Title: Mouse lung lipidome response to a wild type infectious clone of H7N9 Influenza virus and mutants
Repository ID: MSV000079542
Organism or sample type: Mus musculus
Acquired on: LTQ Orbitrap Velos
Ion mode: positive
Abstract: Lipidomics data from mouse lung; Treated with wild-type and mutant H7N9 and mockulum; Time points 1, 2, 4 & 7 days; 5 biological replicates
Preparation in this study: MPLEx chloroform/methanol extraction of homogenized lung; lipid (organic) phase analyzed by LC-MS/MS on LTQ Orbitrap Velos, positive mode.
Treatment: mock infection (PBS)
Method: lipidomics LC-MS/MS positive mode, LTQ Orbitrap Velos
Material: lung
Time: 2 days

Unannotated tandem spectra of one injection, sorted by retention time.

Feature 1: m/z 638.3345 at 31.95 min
{(582.3001,100)|(581.3367,17)|(621.4210,15)|(583.3181,4)|(620.6501,3)}

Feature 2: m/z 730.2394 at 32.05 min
{(429.0996,100)|(445.1115,91)|(371.0988,63)|(667.1255,41)|(355.0975,39)|(222.9771,15)|(281.0356,14)|(297.1631,14)|(519.1718,11)|(183.9949,10)|(207.0460,9)|(341.0792,8)|(670.5117,8)|(589.7002,5)|(651.1191,5)|(463.2634,4)|(712.6920,4)|(314.9993,3)|(671.6035,3)|(267.0869,3)}

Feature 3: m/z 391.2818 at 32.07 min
{(279.1028,100)|(148.9413,92)|(113.0913,34)|(166.9804,21)|(261.0795,20)|(373.3387,6)}

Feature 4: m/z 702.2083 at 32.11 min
{(667.3090,100)|(445.0777,82)|(371.1088,78)|(429.1693,71)|(355.1248,25)|(223.1107,24)|(684.6818,18)|(685.4120,18)|(281.0458,18)|(297.1156,18)|(364.3267,16)|(666.6539,13)|(683.9780,12)|(519.1498,10)|(206.9673,9)|(315.0155,8)|(604.5531,8)|(463.1994,8)|(503.3771,8)|(651.1257,7)|(428.4767,5)|(517.4142,5)}

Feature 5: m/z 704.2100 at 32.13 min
{(183.9627,100)|(669.0800,74)|(447.1535,56)|(686.5464,50)|(431.0914,31)|(685.6776,27)|(373.0902,22)|(446.1315,22)|(429.1363,22)|(445.1840,20)|(687.3074,16)|(371.1495,14)|(644.6716,11)|(372.1064,11)|(223.1664,11)|(355.2226,10)|(185.0045,8)|(357.1746,8)|(430.0947,7)|(387.0670,6)|(586.5327,6)|(280.9926,6)}

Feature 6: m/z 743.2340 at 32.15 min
{(184.0191,100)|(685.6010,93)|(603.6337,57)|(726.6932,44)|(727.5723,39)|(646.5258,38)|(645.6110,33)|(659.4061,27)|(725.5372,26)|(684.5839,17)|(561.4730,17)|(681.3929,16)|(612.5255,14)|(559.5473,12)|(656.7996,11)|(708.9249,11)|(487.3356,10)|(688.5681,10)|(661.7870,10)|(512.4453,10)|(686.4525,10)|(675.4620,9)}

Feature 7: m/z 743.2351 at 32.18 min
{(725.7990,100)|(683.6261,98)|(645.6035,62)|(684.5649,32)|(707.3508,27)|(195.0778,23)|(548.5585,21)|(698.6692,21)|(570.5067,19)|(311.1912,18)|(500.6117,18)|(602.6277,18)|(295.2482,16)|(734.4421,15)|(527.5087,15)|(627.7562,14)|(389.4018,14)|(538.5958,12)|(567.5303,12)|(579.9197,12)|(453.5060,12)|(475.5579,11)}

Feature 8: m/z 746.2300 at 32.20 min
{(183.9399,100)|(728.6700,33)|(605.6437,28)|(603.6406,17)|(729.6190,17)|(561.5100,14)|(687.5249,11)|(727.9260,8)|(686.4733,7)|(473.2771,6)|(339.3923,6)|(657.5050,6)|(703.5686,5)|(685.5481,5)|(648.5908,4)|(659.3883,4)|(660.8389,4)|(647.5990,4)|(543.4364,4)|(184.9800,4)|(646.5349,4)|(670.2721,4)}

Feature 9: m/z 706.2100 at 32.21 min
{(184.0160,100)|(671.3357,9)|(688.5258,9)|(447.0957,5)|(687.6364,5)|(449.2198,5)|(433.2380,5)|(448.1466,5)|(184.8801,4)|(646.4849,4)|(521.4265,3)}

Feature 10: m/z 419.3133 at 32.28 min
{(275.0313,100)|(127.0434,60)|(293.1091,22)|(85.0993,19)|(289.0551,18)|(261.0237,16)|(141.0566,13)|(71.0948,10)|(113.1148,9)|(307.1611,5)|(148.9537,5)|(279.1840,4)}

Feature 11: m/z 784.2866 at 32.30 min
{(599.5344,100)|(183.9802,50)|(725.5519,25)|(724.6608,21)|(686.6274,16)|(766.6477,15)|(643.6854,14)|(697.6121,13)|(207.9302,12)|(421.1947,11)|(185.0108,9)|(765.6943,9)|(767.5286,8)|(600.4380,8)|(577.7023,8)|(642.8588,6)|(364.3731,5)|(726.5465,4)|(429.0542,4)|(601.7539,3)|(403.3613,3)}

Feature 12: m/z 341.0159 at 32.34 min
{(323.3436,100)|(305.3313,43)|(324.7646,35)|(281.2383,13)|(325.9627,11)|(322.3932,9)|(285.2610,7)|(299.2773,6)|(283.3036,5)|(253.2946,5)|(267.3118,4)|(295.2960,4)|(270.3353,4)|(296.2674,4)|(137.0912,4)|(143.1197,4)|(109.1087,4)|(111.1457,4)|(95.1235,4)|(185.2188,4)}

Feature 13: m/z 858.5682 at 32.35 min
{(207.9965,100)|(771.4809,51)|(120.9654,41)|(184.0719,37)|(487.2159,33)|(673.5092,17)|(465.2313,16)|(110.0203,9)|(142.9466,9)|(124.9369,7)|(651.5305,6)|(91.0539,6)|(486.1996,5)|(95.0852,5)|(485.2036,4)|(93.0695,3)|(770.4662,3)|(676.9417,3)|(105.0694,3)}

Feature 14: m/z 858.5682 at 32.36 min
{(771.5808,100)|(673.5378,93)|(651.5936,15)|(840.6530,13)|(207.9655,11)|(760.5618,6)|(822.5702,5)|(674.4292,4)}

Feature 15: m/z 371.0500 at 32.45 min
{(195.0347,100)|(116.9674,15)|(329.0055,11)|(310.9950,10)|(268.9481,8)|(371.0522,5)|(355.0675,5)|(353.0416,4)|(285.0080,4)}

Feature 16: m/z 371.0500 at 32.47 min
{(355.1124,100)|(329.0502,40)|(259.1704,18)|(353.1589,9)|(195.0128,8)|(129.0753,6)|(241.1645,6)|(146.9964,5)|(311.1255,5)|(294.9964,4)}

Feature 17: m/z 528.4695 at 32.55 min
{(465.3299,100)|(511.3932,93)|(483.3593,91)|(510.3587,75)|(470.4124,41)|(451.3582,26)|(447.4841,19)|(365.3524,15)|(353.3194,15)|(484.4951,14)|(195.2070,13)|(429.3571,13)|(311.3434,12)|(405.4531,12)|(387.6504,11)|(441.2303,10)|(419.3221,10)|(381.1306,10)|(486.4981,9)|(291.1798,9)|(407.3972,9)|(343.1561,9)}

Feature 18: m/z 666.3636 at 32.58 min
{(621.3060,100)|(509.1814,40)|(565.2444,12)|(335.1747,10)|(279.1125,10)|(453.1196,9)|(271.2040,7)|(433.1512,5)|(223.0500,4)|(215.1417,3)}

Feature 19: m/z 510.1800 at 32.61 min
{(237.0775,100)|(239.0742,82)|(238.0781,34)}

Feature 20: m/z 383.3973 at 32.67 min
{(365.3885,100)|(103.1126,46)|(338.4202,46)|(323.3753,29)|(273.2932,28)|(189.1516,25)|(175.1138,25)|(366.2995,25)|(257.3050,23)|(247.1934,21)|(203.2285,19)|(243.2955,16)|(301.3208,16)|(327.2484,13)|(161.1831,12)|(135.0079,12)|(176.1600,12)|(147.0733,11)|(251.2028,11)|(351.3934,11)|(287.3347,10)|(341.1873,10)}

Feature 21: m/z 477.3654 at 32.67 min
{(417.8490,100)|(123.0811,98)|(123.1154,93)|(183.1357,85)|(124.8380,81)|(285.1847,80)|(104.9848,79)|(428.4879,77)|(179.1748,73)|(131.9750,73)|(152.1696,73)|(261.8796,72)|(164.1720,71)|(255.9926,71)|(329.6946,70)}

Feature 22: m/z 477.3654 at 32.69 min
{(459.3670,100)|(460.3614,32)|(432.4218,30)|(417.2961,21)|(414.2589,12)|(403.3296,10)|(421.3144,8)|(195.0656,7)|(419.4065,7)|(255.1280,6)|(398.3423,6)|(401.2636,6)|(267.7949,5)|(405.3927,5)|(430.5261,5)|(187.1668,5)|(468.5393,4)|(221.0374,4)|(345.3063,4)|(333.3569,4)|(197.1229,4)|(323.3034,3)}

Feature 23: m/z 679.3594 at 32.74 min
{(661.4260,100)|(662.4456,49)|(184.0504,23)|(616.4082,17)|(618.9047,12)|(581.4246,12)|(623.5399,11)|(484.3775,10)|(621.4927,10)|(633.8563,10)|(605.5360,10)|(332.7740,9)|(211.0822,8)|(341.2905,8)|(494.5411,8)|(266.9779,8)|(647.5451,7)|(617.9458,7)|(521.4709,7)|(395.4028,6)|(427.3738,6)|(491.4951,6)}

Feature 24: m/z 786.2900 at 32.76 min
{(601.5936,100)|(183.9986,48)|(768.6527,19)|(726.7693,7)|(645.6004,7)|(688.7240,7)|(767.6624,6)|(727.5759,5)|(699.6107,5)|(207.9799,5)|(185.0063,5)|(602.4978,5)|(687.7686,4)|(743.6591,4)|(577.7172,3)|(726.1392,3)|(701.4657,3)|(600.4459,3)}

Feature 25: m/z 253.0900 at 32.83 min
{(235.1362,100)|(210.9554,70)|(195.0183,47)|(217.1025,20)|(193.0126,18)|(168.9998,9)|(207.1140,8)|(111.1136,7)|(197.1049,6)|(175.0648,6)|(177.0407,6)|(236.0580,6)|(123.1193,4)|(225.1718,4)|(125.0915,4)|(151.1412,3)|(194.0770,3)|(127.1058,3)}

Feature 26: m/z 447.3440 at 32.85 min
{(289.1258,100)|(431.1460,84)|(141.0801,70)|(307.1550,33)|(99.1331,19)|(429.3768,19)|(430.4057,11)|(149.0275,7)|(343.1077,5)|(384.3640,4)|(287.8697,4)|(341.2641,3)}

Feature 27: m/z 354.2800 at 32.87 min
{(103.0857,100)|(175.0393,74)|(337.1991,39)|(266.9721,10)|(336.1967,10)|(309.0595,5)}

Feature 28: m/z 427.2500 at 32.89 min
{(269.2143,100)|(261.0545,40)|(329.1277,40)|(247.0578,34)|(178.9797,26)|(287.2196,25)|(129.0185,20)|(409.3103,7)|(111.0240,4)|(367.1613,4)|(410.3346,4)|(381.7787,4)|(263.0864,4)|(195.0364,4)|(330.2083,3)}

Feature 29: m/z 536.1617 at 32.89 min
{(299.0601,100)|(281.0496,79)|(149.0440,60)|(415.0343,42)|(344.9744,25)|(359.0266,16)|(167.0545,13)|(221.0829,12)|(223.0623,12)|(341.0163,10)|(326.9633,7)|(417.8541,7)|(476.8683,6)|(239.0934,5)|(147.0647,4)|(225.0415,4)}

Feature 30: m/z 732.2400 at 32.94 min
{(184.0315,100)|(431.0943,36)|(447.1217,24)|(669.1849,16)|(430.0994,13)|(445.1972,13)|(429.0950,11)|(357.0910,11)|(355.0320,11)|(373.1618,11)|(446.0996,10)|(371.1871,9)|(372.1285,7)|(223.0598,7)|(714.6299,4)|(521.2021,4)|(668.5195,4)|(297.1094,4)|(206.9365,4)|(298.2338,4)|(713.6514,3)|(653.0616,3)}

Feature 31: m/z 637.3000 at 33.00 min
{(581.2390,100)|(525.1763,60)|(393.0841,29)|(337.0217,17)|(637.3009,11)|(469.1139,10)|(239.0455,4)|(147.1159,4)}

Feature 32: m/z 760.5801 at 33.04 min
{(183.9765,100)|(575.5461,31)|(742.6112,12)|(505.1069,11)|(431.1552,7)|(281.0111,7)|(760.5795,6)|(503.1088,5)|(283.0198,5)|(743.6050,4)|(429.0808,3)|(504.2866,3)}

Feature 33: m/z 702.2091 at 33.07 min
{(684.6072,100)|(445.1186,94)|(667.2820,63)|(685.5614,60)|(371.1813,58)|(429.2723,55)|(355.1569,41)|(666.5188,40)|(364.4437,31)|(683.5686,26)|(644.4816,20)|(604.7908,20)|(223.0256,19)|(297.1644,16)|(642.6726,14)|(339.3329,12)|(640.4717,12)|(639.3676,11)|(657.6935,10)|(349.2369,10)|(603.6446,10)|(656.9423,10)}

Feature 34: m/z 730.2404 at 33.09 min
{(429.0745,100)|(445.1104,95)|(371.0645,58)|(667.1310,51)|(355.0603,37)|(222.9447,20)|(589.5254,20)|(184.0468,15)|(297.0023,14)|(670.5775,12)|(280.9570,12)|(519.0844,10)|(712.5205,10)|(341.0708,7)|(206.9982,6)|(713.5188,5)|(651.2874,5)|(711.5802,4)|(685.4321,3)|(463.1156,3)}

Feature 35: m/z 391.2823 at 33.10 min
{(148.9980,100)|(279.1316,93)|(113.0523,32)|(261.0902,23)|(166.9995,20)|(373.3379,9)}

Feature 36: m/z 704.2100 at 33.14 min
{(184.0156,100)|(686.7126,32)|(685.9711,19)|(669.1332,16)|(185.0476,13)|(687.6949,12)|(519.5981,8)|(645.9337,8)|(644.4788,6)|(574.3234,6)|(641.4699,6)|(660.5061,5)|(572.5367,5)|(371.2210,5)|(281.1114,5)|(659.5488,5)|(645.1220,5)|(357.2600,4)|(372.0915,4)|(617.6240,4)|(468.4229,3)|(630.5762,3)}

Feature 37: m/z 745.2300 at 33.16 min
{(183.9678,100)|(727.5496,84)|(685.4579,80)|(647.5593,40)|(603.6698,28)|(668.6222,23)|(726.5117,21)|(604.6315,20)|(621.7027,17)|(687.6163,16)|(633.4341,16)|(562.7042,15)|(672.8562,14)|(728.4519,14)|(686.4136,14)|(703.1180,13)|(700.4956,13)|(602.4795,13)|(682.8994,12)|(539.3672,11)|(710.7966,11)|(463.1951,11)}

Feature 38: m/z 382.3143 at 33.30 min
{(103.0665,100)|(175.0200,47)|(364.3047,33)|(337.3332,28)|(365.3858,9)|(324.4005,5)|(323.3234,4)|(319.3214,4)|(322.2870,3)|(347.2504,3)}

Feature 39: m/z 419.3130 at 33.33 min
{(275.0307,100)|(127.0542,54)|(261.0430,26)|(289.1025,24)|(293.1245,21)|(85.0961,19)|(141.0415,14)|(149.0285,13)|(113.1437,9)|(307.1285,4)|(99.1019,3)|(401.2034,3)}

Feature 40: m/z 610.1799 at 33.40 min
{(285.0080,100)|(355.0679,83)|(221.0828,49)|(149.0439,41)|(299.0601,41)|(281.0496,30)|(400.9825,27)|(239.0934,25)|(418.9935,15)|(344.9735,14)|(266.9975,12)|(167.0545,8)|(415.0345,7)|(225.0408,6)|(268.9767,4)|(326.9634,3)|(184.0723,3)}

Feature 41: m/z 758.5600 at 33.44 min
{(183.9662,100)|(503.0986,43)|(280.9777,42)|(429.0735,23)|(699.6758,18)|(740.6356,10)|(504.1526,8)|(502.3090,6)|(355.0875,5)|(341.0316,4)|(395.2053,4)|(698.5975,4)|(430.0935,4)|(282.0218,4)|(575.6102,3)}

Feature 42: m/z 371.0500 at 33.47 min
{(195.0347,100)|(116.9674,15)|(329.0056,11)|(310.9951,10)|(268.9482,8)|(371.0525,6)|(353.0417,4)}

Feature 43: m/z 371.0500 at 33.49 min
{(328.9886,100)|(259.1133,63)|(355.0708,49)|(353.1862,31)|(194.9642,25)|(241.1379,22)|(128.9670,21)|(146.9968,15)|(311.1485,12)|(294.9712,10)|(269.0323,5)|(325.3052,5)|(313.1654,5)|(354.2719,4)|(326.2604,4)|(237.1217,4)|(252.8821,4)|(352.2105,3)|(329.7597,3)|(328.2882,3)|(203.1067,3)}

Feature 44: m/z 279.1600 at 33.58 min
{(204.9839,100)|(261.1381,30)|(149.0238,20)|(166.9996,8)|(243.2037,6)|(223.0756,5)|(221.1287,5)}

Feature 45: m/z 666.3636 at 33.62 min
{(621.3066,100)|(509.1818,42)|(565.2452,12)|(335.1749,10)|(453.1199,9)|(279.1127,8)|(271.2043,7)|(433.1510,6)|(223.0504,5)|(215.1413,3)}

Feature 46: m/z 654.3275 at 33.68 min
{(637.3183,100)|(636.4816,30)|(591.5078,15)|(609.5635,10)|(594.5039,9)|(341.3085,9)|(448.1817,6)|(598.4244,6)|(573.5070,6)|(635.5947,6)|(524.4822,5)|(447.1129,5)|(597.7482,5)|(596.6760,5)|(213.0721,3)|(369.2846,3)|(437.2733,3)|(538.2448,3)}

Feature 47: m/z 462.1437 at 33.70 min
{(445.1902,100)|(417.2884,10)|(399.3253,6)|(443.4579,6)|(385.2453,3)}

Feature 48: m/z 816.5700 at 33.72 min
{(631.6612,100)|(798.6270,16)|(184.0412,15)|(630.6896,6)|(629.6974,4)|(799.7087,4)}

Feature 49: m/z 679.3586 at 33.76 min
{(661.5632,100)|(662.6620,49)|(660.8815,44)|(621.3681,26)|(633.6232,26)|(619.0767,24)|(616.1699,17)|(494.4066,16)|(643.6915,14)|(623.2867,13)|(620.1948,13)|(591.4647,12)|(589.3506,12)|(598.5479,10)|(637.9755,10)|(585.4716,9)|(593.7844,9)|(465.3202,9)|(635.4023,8)|(514.6627,8)|(184.9716,8)|(594.8866,7)}

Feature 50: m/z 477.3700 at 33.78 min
{(432.3403,100)|(459.3568,44)|(460.3451,22)|(431.3208,8)|(419.3995,6)|(441.2974,6)|(414.1443,5)|(417.2983,5)|(307.2832,4)|(403.4037,3)|(396.3883,3)|(469.4841,3)|(123.1466,3)|(341.2574,3)}

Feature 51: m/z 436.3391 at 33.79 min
{(100.1116,100)|(98.9836,39)|(149.0222,27)|(324.2295,17)|(264.2680,11)|(210.9459,6)|(97.0637,6)|(251.0463,5)|(206.1442,4)|(418.2422,4)|(338.0686,4)|(163.0804,4)|(169.0019,4)|(95.0854,4)|(107.9465,4)|(130.8933,4)|(111.1319,4)|(244.0176,4)}

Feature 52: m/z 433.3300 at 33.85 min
{(320.8749,100)|(293.0906,75)|(322.9171,70)|(127.0562,54)|(275.0640,52)|(289.0907,51)|(307.1109,41)|(141.0472,40)|(415.3046,30)|(345.1071,15)|(416.2368,14)|(148.9427,13)|(210.8524,13)|(388.3189,12)|(377.2048,12)|(318.8616,11)|(321.8825,10)|(167.0284,10)|(373.2057,5)|(269.1181,5)|(370.1006,5)|(424.8481,5)}

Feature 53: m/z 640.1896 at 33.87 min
{(455.4079,100)|(583.4555,79)|(622.5028,73)|(594.7178,73)|(623.5302,72)|(595.5347,58)|(371.1041,57)|(577.6487,55)|(281.1241,54)|(297.0878,53)|(621.6110,44)|(584.3398,42)|(582.6132,40)|(355.1863,40)|(298.9843,33)|(576.7848,29)|(311.3403,28)|(559.4939,23)|(535.3800,21)|(581.6249,20)|(580.5168,18)|(545.4978,17)}

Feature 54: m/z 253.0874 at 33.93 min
{(235.1871,100)|(211.0282,93)|(194.9916,67)|(193.1920,24)|(217.2075,16)|(168.9745,12)|(207.2031,7)|(123.0503,6)|(152.9923,5)|(197.2006,5)|(151.1133,5)|(209.2037,5)|(111.1154,5)|(177.1108,4)|(175.1258,4)|(179.0737,4)|(97.1344,4)|(137.1658,4)|(165.1759,4)}

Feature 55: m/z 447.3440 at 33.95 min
{(289.1190,100)|(141.0158,74)|(431.0760,52)|(307.0917,47)|(85.0573,17)|(99.0827,17)|(429.3107,14)|(148.9756,8)|(288.3600,7)|(430.3981,5)|(402.2594,3)|(384.2655,3)}

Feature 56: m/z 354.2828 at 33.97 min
{(103.0304,100)|(175.0180,70)|(337.2038,34)|(336.3079,9)|(309.1867,3)|(266.9038,3)}

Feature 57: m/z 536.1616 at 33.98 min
{(299.0598,100)|(281.0493,75)|(149.0439,70)|(344.9740,36)|(415.0338,18)|(167.0543,14)|(359.0262,13)|(221.0827,13)|(417.8549,10)|(326.9638,10)|(341.0157,10)|(223.0619,9)|(225.0413,8)|(424.2084,7)|(239.0929,6)|(147.0646,5)}

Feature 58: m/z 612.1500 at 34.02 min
{(357.0371,100)|(594.8547,50)|(355.0328,50)|(356.0795,31)|(281.0269,17)|(371.1454,16)|(567.4661,12)|(579.1036,11)|(297.0035,9)|(373.0755,9)|(549.4874,9)|(595.6121,5)|(221.0327,4)|(593.5352,4)|(299.0420,3)|(548.5482,3)|(283.0504,3)|(552.4543,3)|(417.1987,3)|(531.4971,3)}

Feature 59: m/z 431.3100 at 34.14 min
{(320.9220,100)|(125.0558,61)|(318.9248,53)|(289.0656,46)|(307.1893,45)|(343.0331,36)|(273.0868,30)|(141.0550,24)|(413.3145,21)|(237.0396,20)|(99.0442,13)|(208.9006,11)|(386.4085,11)|(291.2401,9)|(210.8524,7)|(85.1004,7)|(321.9434,7)|(275.0738,6)|(368.2584,6)|(341.1375,6)|(375.1177,5)|(344.0048,5)}

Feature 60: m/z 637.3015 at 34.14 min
{(581.2389,100)|(525.1764,46)|(393.0841,19)|(637.3009,12)|(337.0213,9)|(469.1148,6)}

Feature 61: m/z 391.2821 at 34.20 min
{(279.0956,100)|(148.9564,93)|(113.0834,33)|(166.9689,23)|(261.1894,19)|(71.0952,12)|(373.3505,6)}

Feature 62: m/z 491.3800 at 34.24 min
{(473.4206,100)|(431.3432,24)|(433.4792,23)|(403.1296,18)|(474.4220,18)|(446.4442,15)|(361.1400,13)|(428.3171,12)|(435.3209,10)|(447.5197,9)|(265.2354,8)|(432.8655,7)|(455.4174,7)|(445.8207,7)|(167.1341,6)|(407.2576,6)|(457.3353,6)|(293.2498,6)|(123.1091,6)|(309.1743,6)|(179.1866,6)|(410.3353,6)}

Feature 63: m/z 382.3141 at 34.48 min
{(103.0630,100)|(175.0946,52)|(337.2903,29)|(364.2542,29)|(365.3182,14)|(323.2784,6)|(346.3172,4)|(322.1259,3)}
